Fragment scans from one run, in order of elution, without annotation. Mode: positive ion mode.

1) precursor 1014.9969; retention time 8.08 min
136.0624 100; 410.0269 31; 428.0376 13; 348.0704 13
97.0292 7; 137.0660 3; 508.0013 2

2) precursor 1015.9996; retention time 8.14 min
136.0624 100; 410.0268 27; 428.0378 15; 348.0702 10
97.0292 7; 508.0013 3; 137.0661 3; 411.0279 2

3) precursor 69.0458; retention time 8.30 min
69.0458 100; 68.9982 24

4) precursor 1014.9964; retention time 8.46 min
136.0625 100; 410.0273 28; 428.0373 14; 348.0711 9
137.0657 6; 97.0293 6; 508.0008 3; 232.0826 2

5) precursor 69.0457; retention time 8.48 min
69.0458 100; 55.9482 1; 55.8911 1

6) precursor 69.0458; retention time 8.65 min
69.0458 100; 68.9981 22

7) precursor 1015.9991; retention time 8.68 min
136.0625 100; 410.0278 26; 428.0380 16; 348.0720 10
137.0656 5; 97.0291 5; 508.0037 4; 411.0300 4
429.0403 2

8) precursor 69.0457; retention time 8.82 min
69.0458 100; 68.9981 18

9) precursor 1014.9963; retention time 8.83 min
136.0625 100; 410.0266 29; 428.0371 19; 348.0714 9
97.0293 6; 508.0035 3; 137.0659 2

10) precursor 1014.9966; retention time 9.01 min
136.0624 100; 410.0271 26; 428.0367 15; 348.0706 8
507.9993 5; 411.0276 5; 97.0291 5; 137.0657 3

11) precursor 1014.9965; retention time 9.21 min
136.0625 100; 410.0269 29; 348.0709 12; 428.0366 11
508.0014 4; 97.0293 4; 330.0613 3; 411.0296 3
137.0656 2

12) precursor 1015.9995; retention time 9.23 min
136.0625 100; 410.0270 27; 428.0376 13; 348.0704 10
97.0291 6; 137.0660 4; 508.0011 3; 502.0944 2

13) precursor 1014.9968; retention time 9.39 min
136.0625 100; 410.0273 30; 428.0388 17; 508.0044 7
348.0705 5; 97.0290 3; 411.0285 3; 137.0654 3
296.0290 3; 409.7885 2; 191.7864 2

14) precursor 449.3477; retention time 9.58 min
74.0974 100; 376.2598 59; 377.2625 14; 75.1008 5
92.0428 4; 381.7798 4; 446.0871 3; 110.9038 3
224.8407 3; 107.0108 3

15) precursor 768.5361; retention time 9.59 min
376.2603 100; 261.1273 23; 377.2635 21; 184.0743 6
136.0621 5; 262.1290 2; 428.0360 2

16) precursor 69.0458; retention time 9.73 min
69.0458 100; 68.9982 15

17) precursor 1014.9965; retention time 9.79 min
136.0624 100; 410.0246 26; 428.0360 14; 589.4880 8
786.3897 8; 348.0706 8; 776.5872 7; 100.0712 7
673.3802 7; 145.9027 7; 509.2552 6; 76.0029 6

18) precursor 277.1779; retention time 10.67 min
157.0500 100; 133.0502 11; 85.0293 9; 158.0533 8
129.0188 6; 175.1122 4; 105.0190 3; 139.0031 3
157.0149 3; 115.0395 3; 221.1179 2; 185.0452 2

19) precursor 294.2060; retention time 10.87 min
221.1181 100; 157.0499 52; 203.1077 35; 161.0964 25
57.0710 16; 222.1206 14; 165.0545 10; 175.1119 9
204.1109 4; 158.0530 3; 277.1803 2; 179.1061 2

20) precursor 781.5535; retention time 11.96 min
184.0740 100; 86.0973 15; 146.9821 10; 125.0001 4
118.1229 3

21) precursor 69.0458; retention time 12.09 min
69.0458 100; 68.9982 21

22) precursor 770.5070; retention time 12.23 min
184.0741 100; 86.0971 18; 162.9557 15; 405.7094 3
495.9511 3; 314.8081 2; 85.1022 2

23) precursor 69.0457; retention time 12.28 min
69.0458 100; 54.9782 1

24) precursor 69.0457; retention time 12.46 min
69.0458 100; 68.9982 25

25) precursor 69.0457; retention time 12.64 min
69.0458 100; 68.9982 19

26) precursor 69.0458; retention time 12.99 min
69.0458 100; 68.9982 16; 68.9084 1

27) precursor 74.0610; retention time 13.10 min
74.0610 100; 72.0817 10; 55.0553 7; 56.0505 2
57.0710 2; 69.6840 2; 55.7987 1; 54.0834 1

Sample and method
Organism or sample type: Homo sapiens
Acquired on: Q Exactive
Study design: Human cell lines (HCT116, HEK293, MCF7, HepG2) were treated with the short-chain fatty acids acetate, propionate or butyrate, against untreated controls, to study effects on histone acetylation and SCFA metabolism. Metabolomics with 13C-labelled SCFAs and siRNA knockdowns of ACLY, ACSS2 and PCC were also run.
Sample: material: cultured cells
Study: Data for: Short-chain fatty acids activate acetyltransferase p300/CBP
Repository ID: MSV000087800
